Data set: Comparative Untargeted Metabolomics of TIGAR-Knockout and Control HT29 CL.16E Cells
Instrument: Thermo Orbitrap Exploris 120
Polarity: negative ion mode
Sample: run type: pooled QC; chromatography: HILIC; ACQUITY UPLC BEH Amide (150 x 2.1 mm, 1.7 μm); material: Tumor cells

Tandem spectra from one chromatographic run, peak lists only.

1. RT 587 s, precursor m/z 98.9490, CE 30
41.9986 19
55.0191 6
56.0142 4
98.9490 100

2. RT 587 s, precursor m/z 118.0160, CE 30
44.9981 3
60.9752 4
66.0096 3
71.0136 3
73.0294 7
76.9700 100
90.0097 5
94.9806 13
99.9256 7
100.9263 2
101.0062 15
118.0158 15

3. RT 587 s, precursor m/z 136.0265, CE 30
66.0098 2
109.9420 100

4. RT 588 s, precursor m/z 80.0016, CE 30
40.0193 24
63.9623 6
80.0016 100

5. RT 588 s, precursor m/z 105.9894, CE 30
42.9615 4
45.9935 5
59.9965 100
65.0147 15
105.9894 28

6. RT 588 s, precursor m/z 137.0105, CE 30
66.0098 4
94.9807 2
109.9421 100
110.9465 5
111.9375 91
137.0110 2

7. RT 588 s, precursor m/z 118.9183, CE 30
60.9751 4
61.9884 4
66.0097 5
73.0295 6
76.9699 100
93.0205 10
94.9805 13
101.0063 17
117.0013 6
118.9179 12

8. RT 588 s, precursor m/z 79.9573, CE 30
40.0193 34
63.9542 10
79.9574 100

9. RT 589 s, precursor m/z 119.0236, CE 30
44.9982 3
60.9751 4
61.9884 6
66.0098 6
71.0137 3
73.0293 6
76.9700 100
89.0244 3
93.0206 19
94.9806 14
101.0063 14
117.0016 5

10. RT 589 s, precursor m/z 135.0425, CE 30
66.0098 3
109.9421 100
135.0422 2

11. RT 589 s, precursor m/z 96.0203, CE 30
76.9700 100
77.9696 10
78.9667 4
96.0202 4

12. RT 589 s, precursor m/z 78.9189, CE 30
46.6142 2
78.9189 100

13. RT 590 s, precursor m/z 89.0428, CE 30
43.0190 12
51.9352 4
89.0428 100

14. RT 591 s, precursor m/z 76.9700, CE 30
76.9700 100

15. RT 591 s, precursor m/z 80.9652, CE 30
40.0193 6
80.9651 100

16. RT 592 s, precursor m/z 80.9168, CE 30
40.0193 5
80.9168 100

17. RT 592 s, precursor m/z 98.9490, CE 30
41.9986 16
55.0184 5
98.9490 100

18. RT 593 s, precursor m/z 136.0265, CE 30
66.0098 2
109.9420 100

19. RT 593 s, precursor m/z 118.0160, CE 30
60.9751 5
66.0097 4
71.0140 2
73.0295 8
76.9700 100
89.0246 2
90.0098 4
94.9806 12
99.9258 6
100.9257 2
101.0064 15
118.0159 14

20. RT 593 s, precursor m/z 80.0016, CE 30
40.0193 20
80.0015 100

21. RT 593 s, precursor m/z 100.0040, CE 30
41.9986 100
56.0143 17
56.9958 31
58.0299 15
100.0043 50

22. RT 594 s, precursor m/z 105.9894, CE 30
41.9611 5
45.0664 5
59.9965 100
65.0145 14
105.9892 30

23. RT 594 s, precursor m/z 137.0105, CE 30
66.0097 3
94.9806 2
109.9420 100
110.9462 6
111.9374 96
137.0107 2

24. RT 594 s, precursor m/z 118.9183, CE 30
44.9981 3
60.9751 5
61.9883 5
66.0095 4
73.0294 6
76.9700 100
89.0242 3
93.0205 11
94.9806 14
101.0063 16
117.0014 6
118.9180 13

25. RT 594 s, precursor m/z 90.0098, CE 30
43.0189 15
50.0038 10
74.9908 16
90.0098 100

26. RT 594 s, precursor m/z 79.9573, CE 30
40.0194 47
58.2541 14
64.0071 18
79.9573 100

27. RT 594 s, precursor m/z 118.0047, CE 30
44.9981 3
60.9751 4
66.0097 4
71.0141 2
73.0293 6
76.9699 100
90.0095 6
94.9805 14
99.9257 5
100.9261 3
101.0062 14
118.0045 10

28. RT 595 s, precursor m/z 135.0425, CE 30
66.0098 3
109.9421 100
135.0426 3

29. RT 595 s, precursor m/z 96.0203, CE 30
76.9699 100
77.9695 9
78.9667 3
96.0203 4

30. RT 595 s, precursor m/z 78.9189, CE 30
42.6346 3
78.9188 100
